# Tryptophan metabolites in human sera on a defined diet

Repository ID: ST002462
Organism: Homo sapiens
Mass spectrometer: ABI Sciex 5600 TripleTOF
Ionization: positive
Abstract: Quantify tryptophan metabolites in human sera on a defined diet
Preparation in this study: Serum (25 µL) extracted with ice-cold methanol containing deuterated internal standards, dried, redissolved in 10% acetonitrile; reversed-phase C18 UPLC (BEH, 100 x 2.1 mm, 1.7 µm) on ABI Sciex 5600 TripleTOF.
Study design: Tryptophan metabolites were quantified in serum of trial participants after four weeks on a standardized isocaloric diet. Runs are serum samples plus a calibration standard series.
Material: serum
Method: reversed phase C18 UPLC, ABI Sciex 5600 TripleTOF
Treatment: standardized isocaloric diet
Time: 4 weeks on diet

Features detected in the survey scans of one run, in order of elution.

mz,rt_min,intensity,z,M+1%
225.209,12.50,3.2e2,-,-
344.282,12.50,3.0e2,-,-
372.227,12.50,1.9e2,-,-
212.186,12.50,1.7e2,-,-
181.103,12.50,1.4e2,-,-
255.188,12.50,1.1e2,-,-
237.210,12.57,5.5e2,-,-
135.129,12.57,3.6e2,-,-
153.141,12.57,3.5e2,-,-
422.374,12.61,6.6e2,-,-
223.191,12.61,3.4e2,-,-
330.303,12.61,2.0e2,-,-
293.204,12.61,2.0e2,-,-
251.263,12.61,1.0e2,-,-
469.332,12.65,6.8e2,-,-
404.341,12.65,4.3e2,-,-
209.174,12.65,2.6e2,-,-
335.221,12.65,2.2e2,-,-
441.297,12.65,1.8e2,-,-
143.972,12.65,1.3e2,-,-
412.318,12.69,4.6e2,-,-
226.204,12.69,3.0e2,-,-
151.126,12.69,2.6e2,-,-
173.095,12.69,2.5e2,-,-
165.105,12.69,2.2e2,-,-
207.120,12.69,2.1e2,-,-
413.828,12.69,1.6e2,-,-
99.977,12.69,1.4e2,-,-
167.123,12.69,1.3e2,-,-
283.218,12.69,1.3e2,-,-
107.094,12.69,1.3e2,-,-
469.342,12.73,6.8e2,-,-
353.284,12.73,2.9e2,-,-
373.349,12.73,2.6e2,-,-
273.196,12.73,2.6e2,-,-
480.364,12.73,2.4e2,-,-
193.141,12.73,2.3e2,-,-
351.325,12.73,2.3e2,-,-
207.156,12.73,1.4e2,-,-
253.206,12.73,1.3e2,-,-
235.154,12.73,1.1e2,-,-
157.100,12.77,5.7e2,-,-
225.172,12.77,5.4e2,-,-
185.135,12.77,5.3e2,-,-
171.117,12.77,4.5e2,-,-
295.223,12.77,4.3e2,-,-
398.890,12.77,4.3e2,-,-
269.204,12.77,3.8e2,-,-
223.154,12.77,3.6e2,-,-
267.226,12.77,3.1e2,-,-
355.147,12.77,2.9e2,-,-
381.320,12.77,2.8e2,-,-
370.300,12.77,2.7e2,-,-
288.223,12.77,2.2e2,-,-
213.172,12.77,1.8e2,-,-
234.115,12.77,1.8e2,-,-
341.196,12.77,1.8e2,-,-
263.189,12.77,1.7e2,-,-
194.137,12.77,1.7e2,-,-
137.108,12.77,1.7e2,-,-
80.055,12.80,4.5e2,-,-
265.207,12.80,2.5e2,-,-
235.230,12.80,2.1e2,-,-
53.847,12.80,1.0e2,-,-
97.961,12.80,1.0e2,-,-
186.076,12.84,6.8e2,-,-
217.127,12.84,6.7e2,-,-
184.091,12.84,5.5e2,-,-
221.176,12.84,5.1e2,-,-
471.351,12.84,4.7e2,-,-
109.110,12.84,3.3e2,-,-
183.155,12.84,3.3e2,-,-
439.379,12.84,3.2e2,-,-
409.267,12.84,3.1e2,-,-
181.103,12.84,3.1e2,-,-
483.407,12.84,2.8e2,-,-
456.405,12.84,2.7e2,-,-
372.360,12.84,2.0e2,-,-
277.172,12.84,1.9e2,-,-
169.103,12.84,1.7e2,-,-
164.160,12.84,1.6e2,-,-
53.016,12.88,4.1e2,-,-
396.287,12.88,2.2e2,-,-
159.131,12.92,3.2e2,-,-
161.147,12.92,2.8e2,-,-
483.350,12.92,1.9e2,-,-
200.183,12.92,1.8e2,-,-
307.185,12.92,1.8e2,-,-
321.205,12.92,1.5e2,-,-
329.268,12.96,6.6e2,-,-
271.270,12.96,5.7e2,-,-
350.331,12.96,1.7e2,-,-
384.871,12.96,1.6e2,-,-
315.211,12.96,1.3e2,-,-
385.879,12.96,1.2e2,-,-
239.188,13.00,6.7e2,-,-
275.228,13.00,3.8e2,-,-
359.367,13.00,3.8e2,-,-
305.193,13.00,3.6e2,-,-
407.374,13.00,3.2e2,-,-
186.168,13.00,2.4e2,-,-
395.284,13.00,2.0e2,-,-
255.185,13.00,2.0e2,-,-
281.278,13.03,6.2e2,-,-
239.224,13.03,6.0e2,-,-
267.184,13.03,4.6e2,-,-
221.211,13.03,4.5e2,-,-
135.128,13.03,4.3e2,-,-
163.127,13.03,4.2e2,-,-
433.308,13.03,2.8e2,-,-
460.345,13.03,2.7e2,-,-
375.257,13.03,2.4e2,-,-
203.199,13.03,2.3e2,-,-
153.141,13.03,2.2e2,-,-
193.177,13.03,9.5e1,-,-
425.265,13.07,5.9e2,-,-
308.253,13.07,4.3e2,-,-
353.286,13.07,3.1e2,-,-
367.252,13.07,3.0e2,-,-
233.213,13.07,2.1e2,-,-
495.314,13.07,2.0e2,-,-
436.391,13.07,2.0e2,-,-
363.256,13.07,2.0e2,-,-
191.197,13.07,1.7e2,-,-
183.120,13.07,1.5e2,-,-
337.236,13.07,1.3e2,-,-
361.206,13.07,1.3e2,-,-
300.175,13.07,1.3e2,-,-
123.091,13.07,1.2e2,-,-
414.316,13.11,6.8e2,-,-
291.185,13.11,6.3e2,-,-
429.356,13.11,4.7e2,-,-
478.382,13.11,3.8e2,-,-
398.807,13.11,3.8e2,-,-
251.227,13.11,3.6e2,-,-
335.258,13.11,3.5e2,-,-
326.268,13.11,2.1e2,-,-
423.817,13.11,1.9e2,-,-
321.240,13.11,1.8e2,-,-
485.367,13.11,1.6e2,-,-
365.271,13.11,1.5e2,-,-
249.209,13.15,5.6e2,-,-
412.824,13.15,5.1e2,-,-
172.149,13.15,3.5e2,-,-
307.220,13.15,2.6e2,-,-
333.258,13.15,2.6e2,-,-
345.246,13.15,2.4e2,-,-
419.360,13.15,2.2e2,-,-
355.330,13.15,1.8e2,-,-
247.193,13.15,1.6e2,-,-
273.288,13.15,1.3e2,-,-
353.231,13.19,6.8e2,-,-
425.816,13.19,4.0e2,-,-
199.189,13.19,3.0e2,-,-
423.284,13.19,3.0e2,-,-
237.169,13.19,3.0e2,-,-
466.864,13.19,2.9e2,-,-
136.124,13.19,2.4e2,-,-
401.303,13.19,2.3e2,-,-
436.333,13.19,2.2e2,-,-
479.388,13.19,1.9e2,-,-
137.144,13.19,1.9e2,-,-
309.202,13.19,1.6e2,-,-
393.343,13.19,1.3e2,-,-
390.816,13.19,9.9e1,-,-
322.309,13.23,6.8e2,-,-
340.322,13.23,5.1e2,-,-
359.263,13.23,4.8e2,-,-
309.238,13.23,3.7e2,-,-
430.426,13.23,2.0e2,-,-
363.219,13.23,1.8e2,-,-
282.277,13.23,1.7e2,-,-
371.141,13.23,1.2e2,-,-
397.883,13.23,1.1e2,-,-
241.205,13.26,4.7e2,-,-
277.208,13.26,2.7e2,-,-
351.215,13.26,2.6e2,-,-
163.163,13.26,2.3e2,-,-
255.222,13.26,2.0e2,-,-
349.228,13.26,1.9e2,-,-
195.158,13.26,1.5e2,-,-
181.175,13.26,1.5e2,-,-
291.226,13.30,1.8e2,-,-
209.173,13.30,1.6e2,-,-
357.843,13.34,6.2e2,-,-
221.176,13.34,4.7e2,-,-
371.358,13.34,4.6e2,2,50
498.400,13.34,2.6e2,-,-
323.254,13.34,2.0e2,-,-
153.105,13.34,1.7e2,-,-
480.362,13.42,5.1e2,-,-
297.237,13.42,4.5e2,-,-
398.260,13.42,4.4e2,-,-
385.377,13.42,2.7e2,-,-
418.336,13.42,2.4e2,-,-
167.122,13.42,8.2e1,-,-
473.873,13.46,6.0e2,2,77
465.358,13.46,5.7e2,-,-
276.261,13.46,5.3e2,-,-
483.355,13.46,5.0e2,-,-
